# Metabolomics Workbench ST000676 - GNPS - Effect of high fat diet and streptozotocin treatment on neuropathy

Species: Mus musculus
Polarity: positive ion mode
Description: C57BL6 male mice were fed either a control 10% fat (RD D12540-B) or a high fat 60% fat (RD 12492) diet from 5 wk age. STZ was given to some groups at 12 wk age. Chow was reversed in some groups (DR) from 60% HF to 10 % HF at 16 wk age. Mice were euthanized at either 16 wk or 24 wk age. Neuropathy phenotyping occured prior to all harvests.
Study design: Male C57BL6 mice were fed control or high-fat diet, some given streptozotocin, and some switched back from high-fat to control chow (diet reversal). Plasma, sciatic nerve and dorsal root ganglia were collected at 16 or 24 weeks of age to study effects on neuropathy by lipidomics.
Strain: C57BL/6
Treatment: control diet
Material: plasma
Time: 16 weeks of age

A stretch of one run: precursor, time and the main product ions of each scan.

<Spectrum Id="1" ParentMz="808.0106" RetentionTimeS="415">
<mz>786.598 787.602 749.507 184.073 625.513 788.601 603.533 185.076 146.981 805.998</mz>
<h>100 88 48 46 36 31 9 4 3 2</h>
</Spectrum>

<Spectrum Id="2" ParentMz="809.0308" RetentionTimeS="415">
<mz>749.505 625.515 184.073 750.508 626.515 786.595 787.600 603.532 788.605 146.981 604.537 789.603 806.993 465.236 185.076 806.009</mz>
<h>100 87 66 65 46 46 43 23 21 13 10 6 3 3 3 3</h>
</Spectrum>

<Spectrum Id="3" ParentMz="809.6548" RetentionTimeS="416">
<mz>750.511 184.073 626.519 786.598 604.533 749.507 625.516 787.602 146.981 807.001 773.510</mz>
<h>100 95 70 35 18 14 14 11 8 7 4</h>
</Spectrum>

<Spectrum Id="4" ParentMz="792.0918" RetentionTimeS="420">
<mz>651.531 786.593 774.603 787.609 775.602 184.073 749.493 607.562 792.089 737.510 650.507 613.509 734.561 607.590</mz>
<h>100 17 16 16 12 12 7 6 6 3 2 2 2 2</h>
</Spectrum>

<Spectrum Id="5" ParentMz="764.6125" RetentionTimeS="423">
<mz>579.535 623.539 184.073 387.288</mz>
<h>100 13 9 3</h>
</Spectrum>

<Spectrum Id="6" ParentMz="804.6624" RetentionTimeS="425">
<mz>746.602 184.073 663.577</mz>
<h>100 14 2</h>
</Spectrum>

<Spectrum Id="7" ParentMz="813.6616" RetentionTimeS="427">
<mz>184.073 185.076 811.026 124.999 525.374</mz>
<h>100 41 19 6 3</h>
</Spectrum>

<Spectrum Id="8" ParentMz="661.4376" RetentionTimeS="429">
<mz>661.434 605.368 549.313 493.248 437.194 659.332 437.174</mz>
<h>100 16 12 7 1 1 1</h>
</Spectrum>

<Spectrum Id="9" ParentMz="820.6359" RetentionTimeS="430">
<mz>762.600 820.627 184.074</mz>
<h>100 75 17</h>
</Spectrum>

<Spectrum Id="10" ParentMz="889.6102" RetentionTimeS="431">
<mz>799.512 219.174 807.638 788.618 686.375 184.072 743.444 742.439 524.274 362.172 802.617 748.568 789.625 581.347 829.473 525.275 798.493 163.112 704.401 363.178 782.528 580.332</mz>
<h>100 46 38 28 27 22 17 14 13 11 8 7 7 7 6 6 5 5 5 5 4 4</h>
</Spectrum>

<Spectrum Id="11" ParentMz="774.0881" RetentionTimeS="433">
<mz>184.072 185.075 762.596 763.601 774.089 726.503 612.586 725.493 632.551</mz>
<h>100 16 14 9 5 5 4 3 2</h>
</Spectrum>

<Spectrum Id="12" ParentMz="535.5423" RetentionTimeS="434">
<mz>265.271 264.268 517.516 283.282 282.279 252.268 253.271 505.516 533.817 270.281</mz>
<h>100 90 25 14 12 9 8 7 3 2</h>
</Spectrum>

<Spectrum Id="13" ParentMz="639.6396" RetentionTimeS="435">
<mz>639.637 88.113 622.308 552.527 534.522 510.205 264.271 534.501 534.550 510.292 566.253 516.504 510.176 622.365 622.418 282.282 311.297 264.251 566.344</mz>
<h>100 28 28 14 10 7 6 5 4 3 3 3 3 3 3 2 2 2 2</h>
</Spectrum>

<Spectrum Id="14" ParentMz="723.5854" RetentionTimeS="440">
<mz>582.543 580.538 581.541 579.532</mz>
<h>100 28 22 2</h>
</Spectrum>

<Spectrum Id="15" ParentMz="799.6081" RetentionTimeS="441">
<mz>788.617 184.073 751.520 789.621 764.514 627.534 185.077 765.530 606.544 774.582 765.503 194.059</mz>
<h>100 53 12 11 10 6 5 4 3 3 3 3</h>
</Spectrum>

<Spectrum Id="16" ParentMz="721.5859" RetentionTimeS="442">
<mz>580.538 579.536</mz>
<h>100 14</h>
</Spectrum>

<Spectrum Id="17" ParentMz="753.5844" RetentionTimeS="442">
<mz>362.277 361.273 612.541 392.292 393.295 485.284 613.552 735.544 484.281 611.543 203.180 710.530 294.316 308.301 751.154</mz>
<h>100 91 73 65 57 11 9 9 7 5 5 5 4 3 3</h>
</Spectrum>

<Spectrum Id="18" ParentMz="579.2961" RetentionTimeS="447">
<mz>301.141 579.294 301.075</mz>
<h>100 21 3</h>
</Spectrum>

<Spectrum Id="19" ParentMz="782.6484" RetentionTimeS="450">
<mz>764.640 782.642 602.588 264.269 584.574 184.073 620.597 723.497 282.277 236.235 586.591</mz>
<h>100 58 46 21 14 7 7 3 2 2 2</h>
</Spectrum>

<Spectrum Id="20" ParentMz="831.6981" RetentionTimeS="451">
<mz>831.695 184.074 773.648 465.347 771.605 825.616 824.614 813.697 762.590 826.606</mz>
<h>100 17 11 2 1 1 1 1 1 1</h>
</Spectrum>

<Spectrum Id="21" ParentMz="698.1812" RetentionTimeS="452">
<mz>638.155 698.181 594.170 656.162 521.139</mz>
<h>100 58 16 12 10</h>
</Spectrum>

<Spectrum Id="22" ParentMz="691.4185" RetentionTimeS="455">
<mz>413.266 691.414 301.141</mz>
<h>100 32 32</h>
</Spectrum>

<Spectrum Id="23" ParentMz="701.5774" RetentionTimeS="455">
<mz>369.347 59.062 581.551 614.546 603.521 383.336 616.480 524.466 88.115 616.194 639.474 369.369 614.589 311.252 184.069</mz>
<h>100 66 63 43 40 37 36 31 26 23 19 16 14 13 12</h>
</Spectrum>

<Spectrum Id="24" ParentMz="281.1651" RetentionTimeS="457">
<mz>151.028 150.026 149.022 281.165 207.092 206.087 122.031 121.028 205.085 123.035</mz>
<h>100 77 63 22 17 7 4 4 4 3</h>
</Spectrum>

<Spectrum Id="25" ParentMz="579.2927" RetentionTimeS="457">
<mz>301.141 579.290</mz>
<h>100 20</h>
</Spectrum>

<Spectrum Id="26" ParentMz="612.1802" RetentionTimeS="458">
<mz>612.180 577.507 357.067 355.067 340.294 312.262 595.520 356.070 313.271 341.294 339.290 576.510 338.278 314.276 311.257 281.051 283.047 266.997 221.087 491.053 315.278 282.051</mz>
<h>100 35 18 11 9 8 7 6 6 6 5 4 4 3 3 3 3 3 2 2 2 2</h>
</Spectrum>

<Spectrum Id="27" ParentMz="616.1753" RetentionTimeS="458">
<mz>616.176 557.164 498.147 614.539 614.215</mz>
<h>100 10 1 1 1</h>
</Spectrum>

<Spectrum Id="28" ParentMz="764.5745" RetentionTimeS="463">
<mz>764.564 579.536 663.449 102.127 551.324 729.428 184.074 495.263 623.564 101.108 607.380 623.598</mz>
<h>100 32 10 7 3 2 2 2 1 1 1 1</h>
</Spectrum>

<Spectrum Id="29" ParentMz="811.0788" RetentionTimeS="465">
<mz>751.579 627.579 752.585 184.072 626.588 750.573 628.589 787.653 808.064 787.688 776.596 786.590 652.573 752.531 808.576</mz>
<h>100 59 19 13 13 11 8 8 6 5 4 3 3 3 2</h>
</Spectrum>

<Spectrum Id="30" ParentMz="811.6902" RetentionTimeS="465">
<mz>809.645 752.584 787.667 184.073 628.591 751.585 776.590 750.580 627.585 652.608 626.587 788.679 809.031 777.596 752.523 185.076 649.628</mz>
<h>100 87 70 47 39 16 15 11 10 7 6 6 6 5 3 3 3</h>
</Spectrum>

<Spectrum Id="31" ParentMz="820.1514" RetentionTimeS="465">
<mz>820.149 184.072 762.599 761.624 804.591 760.617 790.616 813.690 761.580 185.077 761.544 612.605 636.607 186.077 219.177 804.542 605.603 636.640 637.611 802.662 803.677 613.596</mz>
<h>100 19 13 10 7 6 5 5 4 3 3 3 3 2 2 2 2 2 2 2 2 2</h>
</Spectrum>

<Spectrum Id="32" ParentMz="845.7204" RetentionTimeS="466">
<mz>787.669 184.072 828.695</mz>
<h>100 13 2</h>
</Spectrum>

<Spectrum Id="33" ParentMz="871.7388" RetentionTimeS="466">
<mz>813.684 871.734 184.072</mz>
<h>100 25 13</h>
</Spectrum>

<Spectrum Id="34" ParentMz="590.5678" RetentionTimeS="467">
<mz>590.571 195.122 133.086 89.060 391.347 177.113 573.397 377.323 151.095 573.414 573.378 291.220 377.300 573.536</mz>
<h>100 19 3 3 3 2 2 2 1 1 1 1 1 1</h>
</Spectrum>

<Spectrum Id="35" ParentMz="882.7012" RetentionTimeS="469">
<mz>824.652 882.693 184.072 823.555 822.661</mz>
<h>100 31 6 3 2</h>
</Spectrum>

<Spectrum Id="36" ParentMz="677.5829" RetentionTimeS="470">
<mz>617.179 677.578 579.532 616.184 558.168</mz>
<h>100 20 16 9 2</h>
</Spectrum>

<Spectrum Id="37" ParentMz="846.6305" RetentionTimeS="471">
<mz>846.642 788.619 787.564 184.074 663.572 786.536 759.564 641.586 684.642 743.479 759.606 838.621 843.966 661.620 835.654</mz>
<h>100 24 12 4 3 2 1 1 1 1 1 1 1 1 1</h>
</Spectrum>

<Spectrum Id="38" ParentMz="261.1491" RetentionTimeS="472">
<mz>98.975 141.005 159.993 99.975 220.053 219.055 261.153 226.101 160.002 200.030 159.000</mz>
<h>100 43 33 29 28 21 15 14 12 7 6</h>
</Spectrum>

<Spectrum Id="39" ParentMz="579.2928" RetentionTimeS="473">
<mz>301.140 579.290</mz>
<h>100 20</h>
</Spectrum>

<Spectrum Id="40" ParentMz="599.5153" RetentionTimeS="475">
<mz>599.514 59.063 564.519 231.098 321.241 597.618 209.083 209.070 413.261 564.487 313.281 327.288 597.588 546.522 539.458 231.111</mz>
<h>100 14 7 3 3 3 3 2 2 2 2 1 1 1 1 1</h>
</Spectrum>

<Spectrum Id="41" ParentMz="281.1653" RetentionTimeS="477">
<mz>151.028 150.026 149.023 281.166 207.090 206.089 205.086 121.028 122.032</mz>
<h>100 78 57 22 15 9 3 3 3</h>
</Spectrum>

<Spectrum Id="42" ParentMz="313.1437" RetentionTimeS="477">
<mz>149.023 91.055 313.146 205.086 239.075 296.188 105.030 253.248 226.161 226.997 187.029 65.042 93.072 59.064 144.986</mz>
<h>100 75 67 32 6 6 4 4 3 3 2 2 2 2 2</h>
</Spectrum>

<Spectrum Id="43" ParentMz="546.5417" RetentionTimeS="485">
<mz>546.546 151.095 529.379 89.059 347.311 333.295 333.318 403.230 133.084 511.383 291.228 107.069 247.202 165.090 83.086</mz>
<h>100 33 9 7 5 3 3 3 2 2 2 1 1 1 1</h>
</Spectrum>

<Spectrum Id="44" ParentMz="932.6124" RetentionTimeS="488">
<mz>932.612 219.174 876.550 820.492 255.138 311.200 764.431 199.075 658.381 714.443 602.326 850.664 708.361 367.270 88.113 874.649 714.482</mz>
<h>100 41 35 20 17 14 9 5 2 2 2 1 1 1 1 1 1</h>
</Spectrum>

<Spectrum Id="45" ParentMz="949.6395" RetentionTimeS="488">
<mz>949.643 219.174 932.613 876.556 820.487 255.138 311.199 764.425 199.075 714.455 658.383 602.321 708.361 367.263</mz>
<h>100 23 20 20 14 9 8 6 2 2 1 1 1 1</h>
</Spectrum>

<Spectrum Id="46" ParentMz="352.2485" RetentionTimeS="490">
<mz>74.098 352.250 279.099 86.095 335.230</mz>
<h>100 51 4 4 3</h>
</Spectrum>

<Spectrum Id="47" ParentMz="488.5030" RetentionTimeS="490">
<mz>488.503 107.070 471.472 289.271 89.061 471.437 453.388 303.288 301.143 193.141 313.271 453.361 369.348 123.076 209.068 471.501</mz>
<h>100 31 24 22 7 6 5 4 4 3 3 2 2 2 2 1</h>
</Spectrum>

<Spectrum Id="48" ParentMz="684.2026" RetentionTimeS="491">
<mz>684.201 429.089 341.017 616.173 355.070 638.157 221.085 281.050 400.986 207.032 643.316 266.999 475.006 369.348 643.289 682.032 295.105 521.150 489.066 324.991 445.126 667.459</mz>
<h>100 18 12 8 6 5 3 3 2 1 1 1 1 1 1 1 1 1 1 1 1 1</h>
</Spectrum>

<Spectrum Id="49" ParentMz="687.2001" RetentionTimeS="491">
<mz>687.199 392.288 391.285 149.023 279.157 280.160 319.183 150.027 167.034 432.100 205.085 409.308 343.012 262.161 431.085 221.082 168.046 113.132 261.141 652.398 223.077 432.083</mz>
<h>100 77 68 34 32 13 13 9 8 8 7 7 5 5 5 4 4 3 3 3 3 2</h>
</Spectrum>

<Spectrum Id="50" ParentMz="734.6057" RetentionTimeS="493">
<mz>616.173 593.585 674.233 184.073 369.351 617.181 675.224</mz>
<h>100 71 19 8 7 7 4</h>
</Spectrum>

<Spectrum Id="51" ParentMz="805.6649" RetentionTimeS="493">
<mz>805.664 414.269 415.272 413.266 746.473 664.609 622.486 143.154 413.285 788.544 803.025 59.064 184.079 747.622 600.505 330.271 185.073 746.533 622.458 184.065</mz>
<h>100 27 16 13 12 10 7 6 4 3 3 2 2 2 2 2 1 1 1 1</h>
</Spectrum>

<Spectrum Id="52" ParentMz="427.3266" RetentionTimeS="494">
<mz>427.327 418.330 344.986 383.177 162.947 185.118 105.028 264.269 418.306 139.113 418.319 262.989 149.021 383.192 341.125 180.953 301.155 222.016 418.819 320.904 315.253 297.249</mz>
<h>100 21 16 16 15 12 10 10 6 5 5 5 4 4 4 4 3 3 3 2 2 2</h>
</Spectrum>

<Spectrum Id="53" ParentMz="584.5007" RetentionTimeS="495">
<mz>369.352 584.501 567.487 243.206 567.456 161.137 233.221 199.134 135.115 147.114 287.284 257.224 567.512 215.177</mz>
<h>100 32 9 8 6 5 5 4 4 3 3 2 2 2</h>
</Spectrum>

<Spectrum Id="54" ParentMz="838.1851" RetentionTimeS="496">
<mz>779.611 778.608 655.617 654.615 838.184</mz>
<h>100 61 46 38 16</h>
</Spectrum>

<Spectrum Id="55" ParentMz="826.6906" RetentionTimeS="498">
<mz>815.698 184.072 778.612 815.743 766.559 808.689 767.485 419.345 809.627 685.615 548.508 816.719 646.639 767.524 663.665 575.494 529.393 475.414 662.622 822.719 796.320 548.496</mz>
<h>100 57 28 28 25 24 23 18 18 18 15 15 15 15 14 10 10 9 8 7 7 7</h>
</Spectrum>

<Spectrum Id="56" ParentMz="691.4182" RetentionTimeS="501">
<mz>413.267 691.417 301.141</mz>
<h>100 38 31</h>
</Spectrum>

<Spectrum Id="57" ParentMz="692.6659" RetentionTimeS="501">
<mz>414.267 413.265 692.666 301.141 302.144 59.063</mz>
<h>100 76 52 34 19 4</h>
</Spectrum>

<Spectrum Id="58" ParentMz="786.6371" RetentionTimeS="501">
<mz>645.617 184.073</mz>
<h>100 91</h>
</Spectrum>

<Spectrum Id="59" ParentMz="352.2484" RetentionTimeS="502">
<mz>74.098 352.248 279.093 205.089</mz>
<h>100 44 2 2</h>
</Spectrum>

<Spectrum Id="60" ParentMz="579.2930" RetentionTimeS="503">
<mz>301.140 579.291</mz>
<h>100 19</h>
</Spectrum>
